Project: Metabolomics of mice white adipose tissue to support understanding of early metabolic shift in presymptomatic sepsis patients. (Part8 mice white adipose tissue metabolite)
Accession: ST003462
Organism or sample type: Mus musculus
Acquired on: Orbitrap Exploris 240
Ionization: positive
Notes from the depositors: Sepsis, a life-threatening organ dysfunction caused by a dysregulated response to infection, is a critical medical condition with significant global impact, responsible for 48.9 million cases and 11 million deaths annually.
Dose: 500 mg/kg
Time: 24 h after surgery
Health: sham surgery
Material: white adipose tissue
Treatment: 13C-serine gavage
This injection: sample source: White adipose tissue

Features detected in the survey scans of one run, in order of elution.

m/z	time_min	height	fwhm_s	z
133.086	6.21	1.7e5	7	-
654.361	6.21	1.5e5	3	-
135.102	6.23	1.6e6	3	-
73.065	6.23	9.6e5	3	-
89.060	6.23	8.0e5	3	-
300.700	6.23	7.9e5	3	-
616.856	6.23	7.4e5	2	-
472.240	6.23	6.3e5	3	-
444.585	6.23	6.2e5	2	-
666.374	6.23	5.2e5	3	2
562.995	6.23	5.1e5	3	3
593.346	6.23	4.5e5	3	3
233.149	6.23	3.9e5	2	-
345.213	6.23	3.8e5	5	-
607.676	6.23	3.7e5	3	-
712.748	6.23	3.3e5	3	3
608.344	6.23	3.1e5	3	-
474.257	6.23	3.0e5	3	-
411.574	6.23	2.6e5	6	-
621.766	6.23	1.9e5	3	-
367.195	6.23	1.8e5	3	-
479.660	6.23	1.6e5	3	-
647.397	6.24	9.2e5	2	3
549.986	6.24	6.5e5	3	3
312.153	6.24	6.4e5	5	-
506.279	6.24	5.4e5	3	3
421.777	6.24	4.9e5	2	-
535.064	6.24	4.8e5	3	-
422.745	6.24	3.8e5	3	-
331.198	6.24	3.3e5	9	-
720.407	6.24	2.2e5	3	-
456.267	6.24	1.9e5	3	-
465.767	6.24	1.9e5	3	-
436.736	6.24	1.8e5	4	-
529.651	6.25	9.0e5	3	3
304.187	6.25	7.8e5	3	-
290.171	6.25	7.2e5	5	-
250.681	6.25	6.4e5	2	-
147.076	6.25	6.2e5	3	-
444.318	6.25	5.4e5	3	-
324.155	6.25	5.0e5	3	-
332.182	6.25	3.9e5	5	-
579.323	6.25	3.8e5	4	-
725.914	6.25	3.3e5	3	-
201.123	6.25	3.2e5	3	-
326.169	6.25	3.0e5	5	-
310.137	6.25	2.9e5	3	-
771.757	6.25	2.8e5	3	-
866.898	6.25	2.7e5	3	-
587.376	6.25	2.7e5	3	-
580.732	6.25	2.5e5	3	-
866.697	6.25	2.3e5	2	-
876.898	6.25	2.3e5	3	-
365.181	6.25	1.5e5	3	-
867.097	6.25	1.5e5	3	-
314.207	6.26	6.4e5	3	-
520.275	6.26	4.2e5	4	2
239.137	6.26	3.6e5	3	-
343.198	6.26	2.4e5	3	-
371.229	6.26	2.1e5	3	-
609.828	6.26	1.9e5	3	-
274.176	6.27	1.2e6	3	-
296.158	6.27	7.2e5	3	-
515.793	6.27	6.5e5	3	-
185.128	6.27	6.5e5	3	-
320.150	6.27	6.2e5	3	-
536.986	6.27	3.2e5	4	3
396.213	6.27	2.4e5	3	-
573.291	6.27	2.4e5	3	-
721.359	6.27	2.1e5	3	-
764.385	6.27	1.9e5	3	-
508.272	6.28	1.6e6	3	3
500.320	6.28	6.5e5	3	-
761.905	6.28	5.7e5	3	2
432.732	6.28	5.6e5	3	-
419.244	6.28	5.1e5	3	-
605.039	6.28	4.8e5	3	-
547.292	6.28	4.6e5	3	3
133.076	6.28	4.5e5	3	-
209.138	6.28	4.3e5	3	-
549.314	6.28	3.7e5	3	-
572.341	6.28	3.6e5	3	-
891.110	6.28	2.7e5	3	-
362.193	6.28	2.4e5	6	-
431.250	6.28	2.3e5	3	-
599.317	6.28	2.3e5	4	-
560.665	6.29	1.2e6	3	3
320.164	6.29	9.3e5	3	-
515.319	6.29	9.0e5	3	-
524.267	6.29	5.8e5	3	-
381.211	6.29	5.0e5	3	-
709.356	6.29	4.5e5	3	2
357.213	6.29	3.9e5	3	-
451.267	6.29	3.2e5	3	-
567.997	6.29	2.5e5	5	3
506.305	6.29	2.2e5	4	-
599.062	6.29	2.0e5	3	-
566.332	6.29	1.7e5	3	-
527.355	6.30	7.9e5	3	-
275.160	6.30	6.1e5	3	-
